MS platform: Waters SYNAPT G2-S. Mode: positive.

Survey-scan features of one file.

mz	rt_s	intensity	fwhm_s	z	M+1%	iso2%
817.592	720	4.2e2	8	-	-	-
787.590	720	3.8e2	33	-	-	-
413.266	721	1.0e3	40	-	-	-
870.660	721	6.2e2	10	-	-	-
734.540	721	6.0e2	50	1	74	-
790.593	721	5.1e2	37	-	-	-
957.754	722	8.7e2	39	-	-	-
706.509	722	8.4e2	13	-	-	-
764.549	722	6.2e2	14	-	-	-
774.607	722	5.8e2	21	1	62	-
820.654	722	5.4e2	9	-	-	-
914.679	722	4.7e2	56	-	-	-
689.531	722	4.6e2	39	-	-	-
635.489	722	4.3e2	33	-	-	-
706.502	723	7.2e2	19	-	-	-
439.194	723	5.6e2	63	-	-	-
539.355	723	5.0e2	19	-	-	-
663.457	724	9.6e2	12	1	47	-
550.419	724	4.0e2	26	-	-	-
291.143	724	4.0e2	12	-	-	-
365.136	725	6.5e2	28	-	-	-
717.508	725	6.3e2	21	-	-	-
615.454	725	4.0e2	10	-	-	-
696.593	725	3.9e2	7	-	-	-
820.622	725	3.8e2	28	-	-	-
751.570	726	1.3e3	14	1	73	-
782.604	726	6.7e2	39	-	-	-
909.795	726	6.0e2	76	-	-	-
645.464	726	5.6e2	11	-	-	-
593.439	726	4.6e2	9	-	-	-
700.520	726	4.3e2	81	-	-	-
743.622	726	4.1e2	5	-	-	-
745.532	726	3.7e2	32	-	-	-
493.350	728	8.5e2	8	-	-	-
958.757	728	6.2e2	48	1	54	-
745.541	728	6.1e2	16	-	-	-
776.535	728	5.9e2	10	1	68	-
552.636	728	5.0e2	16	-	-	-
488.394	728	4.6e2	8	-	-	-
556.441	728	4.3e2	13	-	-	-
929.722	729	2.5e3	91	-	-	-
401.238	729	1.1e3	34	1	23	-
621.449	729	4.6e2	8	-	-	-
1096.847	729	4.4e2	13	1	56	-
148.087	729	4.3e2	68	-	-	-
937.827	729	4.2e2	21	-	-	-
665.392	729	4.0e2	21	-	-	-
691.499	730	5.5e2	10	-	-	-
694.547	730	5.0e2	26	-	-	-
363.311	730	3.9e2	55	-	-	-
605.384	730	3.9e2	26	-	-	-
752.073	731	1.5e3	16	2	64	-
577.443	731	6.0e2	31	-	-	-
551.372	731	5.9e2	4	-	-	-
217.105	731	4.6e2	19	-	-	-
483.220	731	4.5e2	101	-	-	-
791.589	731	4.0e2	13	-	-	-
746.539	733	4.9e2	11	-	-	-
811.588	733	4.2e2	16	-	-	-
930.726	734	1.4e3	100	1	48	-
649.483	734	1.2e3	18	1	45	45
667.455	734	9.5e2	9	1	37	-
794.600	734	3.9e2	17	-	-	-
644.495	734	3.9e2	21	-	-	-
173.078	734	3.8e2	57	-	-	-
628.550	735	6.4e2	12	-	-	-
705.543	735	5.0e2	29	-	-	-
677.474	735	4.7e2	28	-	-	-
814.582	735	4.5e2	9	-	-	-
639.484	735	4.2e2	7	-	-	-
731.575	735	4.1e2	55	-	-	-
685.435	735	4.0e2	39	-	-	-
714.588	735	3.8e2	34	-	-	-
658.507	735	3.8e2	8	-	-	-
594.368	736	5.5e2	48	-	-	-
430.244	736	4.2e2	63	-	-	-
952.731	736	4.0e2	35	-	-	-
728.602	736	4.0e2	12	-	-	-
311.295	736	3.8e2	20	-	-	-
735.527	736	3.7e2	14	-	-	-
649.477	737	1.3e3	24	1	35	-
489.287	737	8.9e2	83	-	-	-
171.149	737	8.3e2	72	-	-	-
689.490	737	7.0e2	8	-	-	-
635.500	737	4.9e2	13	-	-	-
539.382	738	1.4e3	6	1	45	-
782.572	738	8.7e2	25	-	-	-
703.544	738	6.9e2	40	-	-	-
523.412	738	6.5e2	12	1	43	-
751.576	738	5.7e2	6	-	-	-
698.595	738	5.3e2	8	-	-	-
835.607	739	3.9e2	19	-	-	-
633.505	740	5.6e2	19	-	-	-
909.703	740	3.8e2	26	-	-	-
720.532	740	3.7e2	7	-	-	-
512.378	741	4.7e2	67	-	-	-
393.297	741	4.2e2	80	-	-	-
683.514	741	4.2e2	41	-	-	-
610.185	741	4.1e2	37	-	-	-
799.634	741	3.8e2	16	-	-	-
441.297	742	1.2e3	49	1	34	-
908.792	742	1.0e3	55	-	-	-
281.051	742	7.8e2	4	-	-	-
663.461	742	6.6e2	21	-	-	-
326.378	742	6.4e2	72	-	-	-
727.541	742	5.3e2	28	-	-	-
759.554	742	4.6e2	15	-	-	-
233.078	742	3.8e2	26	-	-	-
536.165	744	6.4e3	5	1	43	29
516.426	744	1.2e3	31	-	-	-
549.416	744	1.1e3	6	-	-	-
677.511	744	8.6e2	43	-	-	-
747.553	744	7.7e2	12	-	-	-
473.308	744	5.8e2	59	-	-	-
718.508	744	5.3e2	17	-	-	-
914.745	744	5.1e2	17	-	-	-
665.386	744	4.7e2	52	-	-	-
458.275	744	4.6e2	26	-	-	-
724.611	744	4.2e2	10	-	-	-
820.630	744	3.8e2	16	-	-	-
771.557	744	3.8e2	20	-	-	-
720.521	745	7.3e2	10	1	65	-
733.574	745	5.6e2	48	1	37	-
783.606	745	5.5e2	13	-	-	-
273.167	745	4.7e2	18	-	-	-
726.535	746	8.5e2	29	-	-	-
526.430	746	4.4e2	51	-	-	-
672.538	746	4.0e2	7	-	-	-
701.530	747	5.4e2	14	-	-	-
748.562	747	4.6e2	9	-	-	-
476.408	748	5.5e2	4	-	-	-
696.573	748	5.0e2	8	-	-	-
717.560	748	4.9e2	19	-	-	-
658.520	748	4.6e2	10	-	-	-
600.469	748	4.5e2	50	-	-	-
492.380	748	4.3e2	5	-	-	-
494.566	749	2.5e3	8	1	35	-
717.505	749	1.2e3	18	-	-	-
870.656	749	6.5e2	40	-	-	-
638.483	749	5.6e2	39	-	-	-
656.583	749	5.0e2	16	-	-	-
761.568	749	4.8e2	13	-	-	-
774.606	749	4.5e2	6	-	-	-
783.572	749	4.2e2	42	-	-	-
789.597	749	4.2e2	56	-	-	-
719.521	750	9.6e2	6	1	57	-
663.452	750	6.1e2	23	-	-	-
771.568	750	4.4e2	21	-	-	-
313.186	750	3.8e2	31	-	-	-
462.291	751	8.5e2	102	-	-	-
864.673	751	6.3e2	20	-	-	-
909.802	751	5.5e2	17	-	-	-
731.526	751	4.0e2	8	-	-	-
781.593	752	6.0e2	20	-	-	-
936.821	753	5.7e2	33	1	73	-
551.504	753	4.4e2	12	-	-	-
696.579	753	4.2e2	14	-	-	-
780.600	754	1.1e3	10	-	-	-
621.363	754	6.8e2	26	-	-	-
601.435	754	6.6e2	79	-	-	-
783.597	754	4.7e2	10	-	-	-
748.550	755	6.4e2	19	-	-	-
280.097	755	5.9e2	57	-	-	-
702.538	755	5.4e2	14	-	-	-
700.569	755	4.2e2	18	-	-	-
506.317	756	8.7e2	70	-	-	-
913.753	756	7.1e2	24	-	-	-
739.575	756	4.8e2	49	-	-	-
535.467	756	4.5e2	4	-	-	-
791.595	756	4.0e2	4	-	-	-
957.754	757	8.8e2	43	-	-	-
908.797	757	7.7e2	6	-	-	-
733.520	757	7.6e2	21	-	-	-
1084.808	757	5.5e2	16	-	-	-
745.545	757	5.5e2	13	-	-	-
743.524	757	5.4e2	39	-	-	-
678.515	757	4.8e2	41	-	-	-
355.289	757	4.2e2	7	-	-	-
816.578	757	4.1e2	10	-	-	-
780.590	758	1.2e3	11	2	68	-
258.280	758	7.2e2	41	-	-	-
782.582	758	6.4e2	11	-	-	-
733.536	760	1.4e3	17	1	42	-
505.183	760	1.1e3	171	1	28	-
747.555	760	8.9e2	7	-	-	-
645.460	760	8.6e2	60	-	-	-
776.534	760	7.7e2	27	1	50	-
549.416	760	6.3e2	6	-	-	-
839.293	760	6.3e2	11	-	-	-
133.063	760	5.8e2	56	-	-	-
442.301	760	5.4e2	7	-	-	-
215.126	760	4.9e2	26	-	-	-
512.415	760	4.9e2	46	-	-	-
761.606	760	4.8e2	36	-	-	-
337.104	760	4.7e2	36	-	-	-
744.544	760	4.4e2	22	-	-	-
720.533	760	4.2e2	7	-	-	-
661.539	760	4.2e2	36	-	-	-
778.568	760	4.1e2	13	-	-	-
181.116	760	4.0e2	51	-	-	-
712.608	760	4.0e2	47	-	-	-
335.124	760	3.9e2	10	-	-	-
694.541	761	4.2e2	32	-	-	-
351.099	761	4.1e2	29	-	-	-
527.247	761	3.9e2	25	-	-	-
638.395	761	3.9e2	89	-	-	-
958.763	762	5.7e2	10	-	-	-
658.508	762	4.8e2	20	-	-	-
728.601	762	4.7e2	18	-	-	-
1014.769	762	4.4e2	17	-	-	-
1040.784	763	1.2e3	18	1	89	-
782.596	763	8.5e2	41	-	-	-
354.285	763	4.2e2	33	-	-	-
577.336	764	6.7e2	27	-	-	-
1052.821	764	6.2e2	15	1	64	-
771.555	764	4.6e2	15	-	-	-
705.506	765	1.1e3	25	-	-	-
1041.780	765	7.8e2	19	-	-	-
971.746	765	5.3e2	6	-	-	-
626.663	765	4.8e2	8	-	-	-
717.566	765	4.2e2	25	-	-	-
483.215	765	4.1e2	4	-	-	-
820.614	766	4.5e2	18	-	-	-
656.544	766	4.0e2	20	-	-	-
644.457	767	1.8e3	109	-	-	-
570.456	767	5.7e2	14	-	-	-
577.446	767	5.2e2	12	-	-	-
539.354	767	4.5e2	14	-	-	-
694.551	767	4.2e2	36	-	-	-
556.442	767	4.1e2	23	-	-	-
821.644	767	4.0e2	9	-	-	-
970.740	768	8.6e2	15	-	-	-
677.474	768	6.4e2	10	-	-	-
715.489	768	4.9e2	9	1	49	-
731.513	768	4.4e2	6	-	-	-
788.580	768	4.3e2	19	-	-	-
952.723	769	8.7e2	7	-	-	-
738.573	769	6.3e2	28	-	-	-
678.478	769	4.5e2	10	-	-	-
871.655	769	4.4e2	28	-	-	-
662.501	769	4.3e2	7	-	-	-
941.778	769	4.2e2	95	1	76	-
997.761	770	1.2e3	15	-	-	-
550.343	770	7.8e2	28	-	-	-
430.388	770	7.7e2	13	-	-	-
908.691	770	3.9e2	10	-	-	-
441.299	771	8.2e2	17	-	-	-
269.100	771	7.1e2	19	-	-	-
820.652	771	6.0e2	20	-	-	-
719.531	772	6.6e2	6	-	-	-
523.472	772	5.5e2	13	-	-	-
691.483	772	4.5e2	20	1	59	-
773.568	772	4.5e2	15	-	-	-
552.635	772	4.1e2	22	-	-	-
640.587	773	5.2e3	9	1	41	11
504.437	773	6.7e2	6	-	-	-
459.279	773	4.9e2	11	-	-	-
775.548	773	4.2e2	26	-	-	-
325.212	773	4.2e2	56	-	-	-
776.580	773	4.1e2	37	-	-	-
815.608	773	3.9e2	27	-	-	-
734.577	773	3.8e2	7	-	-	-
1075.838	774	3.6e3	5	1	68	19
1091.815	774	3.3e3	5	1	64	29
996.757	774	2.0e3	15	-	-	-
688.484	774	1.6e3	69	-	-	-
666.603	774	7.9e2	13	1	51	-
520.412	774	6.5e2	10	-	-	-
686.560	774	6.2e2	9	-	-	-
998.763	774	5.6e2	17	-	-	-
484.254	774	5.4e2	8	-	-	-
687.557	774	4.8e2	12	-	-	-
308.208	774	4.5e2	27	-	-	-
727.539	774	4.0e2	8	-	-	-
683.513	774	4.0e2	14	-	-	-
226.217	774	3.7e2	5	-	-	-
383.315	776	6.3e3	6	1	27	-
952.730	776	3.1e3	12	1	57	23
401.238	776	1.1e3	41	1	28	-
732.524	776	6.8e2	11	-	-	-
814.595	776	6.6e2	11	-	-	-
691.493	776	6.1e2	10	-	-	-
517.333	776	6.1e2	37	-	-	-
870.642	776	5.2e2	18	-	-	-
778.575	776	4.5e2	33	-	-	-
782.571	776	4.2e2	13	-	-	-
572.488	776	4.1e2	8	-	-	-
608.385	776	4.0e2	15	-	-	-
915.674	776	3.8e2	12	-	-	-
926.718	777	1.3e3	13	1	62	-
816.590	777	1.2e3	21	1	60	-
826.624	777	7.5e2	20	1	69	-
813.602	777	6.9e2	32	-	-	-
787.577	777	5.5e2	7	-	-	-
774.544	777	4.6e2	22	-	-	-
790.653	777	4.5e2	12	1	48	-
621.450	777	3.7e2	21	-	-	-
926.709	778	1.3e3	11	-	-	-
813.591	778	7.2e2	16	-	-	-
811.584	778	6.4e2	11	1	72	-
870.660	778	4.8e2	15	-	-	-
797.622	778	4.0e2	12	-	-	-
735.546	778	3.7e2	9	-	-	-
882.690	779	1.2e3	11	1	66	-
787.586	779	5.3e2	15	-	-	-
864.678	780	7.6e2	6	1	66	-
782.604	780	5.3e2	4	-	-	-
733.514	780	5.2e2	8	-	-	-
177.113	780	4.2e2	49	-	-	-
929.630	780	4.2e2	5	-	-	-
791.578	780	4.1e2	17	-	-	-
745.546	780	3.9e2	14	-	-	-
908.705	781	2.6e3	10	1	50	27
230.248	781	1.5e3	232	-	-	-
610.575	781	1.2e3	7	1	36	-
819.606	781	1.1e3	6	-	-	-
445.263	781	1.1e3	8	-	-	-
838.664	781	7.4e2	4	1	66	-
785.568	781	5.4e2	13	-	-	-
792.590	782	5.2e3	6	1	56	-
818.604	782	2.1e3	7	1	50	-
304.300	782	1.0e3	87	-	-	-
199.004	782	6.4e2	8	-	-	-
149.074	782	5.9e2	26	-	-	-
291.141	782	4.0e2	12	-	-	-
131.064	783	2.7e3	8	-	-	-
124.087	783	2.4e3	5	-	-	-
187.145	783	8.6e2	4	-	-	-
395.167	783	8.0e2	29	-	-	-
159.058	783	7.5e2	6	-	-	-
379.194	783	5.2e2	9	-	-	-
173.078	783	4.3e2	15	-	-	-
509.431	784	1.2e3	4	-	-	-
194.118	784	9.3e2	5	-	-	-
356.280	784	9.1e2	6	-	-	-
150.112	784	7.5e2	5	-	-	-
122.071	784	6.9e2	5	-	-	-
240.232	784	6.5e2	15	-	-	-
439.194	784	6.3e2	49	-	-	-
483.219	784	5.1e2	7	-	-	-
230.140	784	4.3e2	6	-	-	-
255.220	785	3.3e3	4	2	40	-
130.967	785	8.7e2	8	-	-	-
248.211	785	7.4e2	4	-	-	-
165.113	785	4.5e2	7	-	-	-
297.144	785	4.4e2	8	-	-	-
247.167	785	3.9e2	5	-	-	-
250.859	786	6.5e3	3	-	-	-
139.988	786	6.2e3	4	1	7	44
232.891	786	5.5e3	3	-	-	-
244.867	786	5.3e3	3	-	-	-
378.820	786	4.2e3	3	-	-	-
198.940	786	3.6e3	3	-	-	-
122.964	786	3.5e3	4	-	-	-
245.866	786	3.3e3	3	-	-	-
100.957	786	3.2e3	4	-	-	-
160.964	786	3.1e3	5	-	-	-
186.901	786	3.0e3	3	-	-	-
287.889	786	2.7e3	3	-	-	-
260.889	786	2.7e3	3	-	-	-
228.895	786	2.6e3	3	-	-	-
274.946	786	2.6e3	3	-	-	-
320.792	786	2.2e3	3	-	-	-
103.956	786	2.1e3	6	-	-	-
216.912	786	2.0e3	3	-	-	-
110.009	786	2.0e3	3	-	-	-
298.877	786	1.8e3	3	-	-	-
115.979	786	1.5e3	4	-	-	-
105.954	786	1.2e3	5	-	-	-
306.893	786	1.2e3	3	-	-	-
282.902	786	9.5e2	3	-	-	-
182.961	786	7.2e2	5	-	-	-
146.980	786	6.8e2	5	-	-	-
138.959	786	6.3e2	5	-	-	-
140.962	786	5.8e2	5	-	-	-
102.954	786	4.8e2	4	-	-	-
125.986	787	3.4e3	7	-	-	-
244.917	787	1.7e3	5	-	-	-
144.982	787	1.3e3	5	-	-	-
218.910	787	8.8e2	4	-	-	-
114.959	787	6.4e2	4	-	-	-
220.936	787	6.0e2	5	-	-	-
137.964	787	5.4e2	5	-	-	-
112.980	787	4.9e2	4	-	-	-
192.940	788	1.4e3	4	-	-	-
318.864	788	1.2e3	4	-	-	-
334.836	788	7.4e2	4	-	-	-
258.886	788	6.3e2	4	-	-	-
144.992	789	1.9e3	20	-	-	-
190.944	789	1.4e3	37	-	-	-
206.917	789	1.2e3	4	-	-	-
248.914	789	8.7e2	4	-	-	-
1101.487	792	6.8e3	6	-	-	-
1040.519	792	5.1e3	5	-	-	-
1101.606	793	8.4e3	4	-	-	-
1097.785	793	7.1e3	6	-	-	-
1097.662	793	6.2e3	6	-	-	-
1097.720	793	5.5e3	6	-	-	-
1097.605	793	5.2e3	7	-	-	-
1166.203	793	5.2e3	5	-	-	-
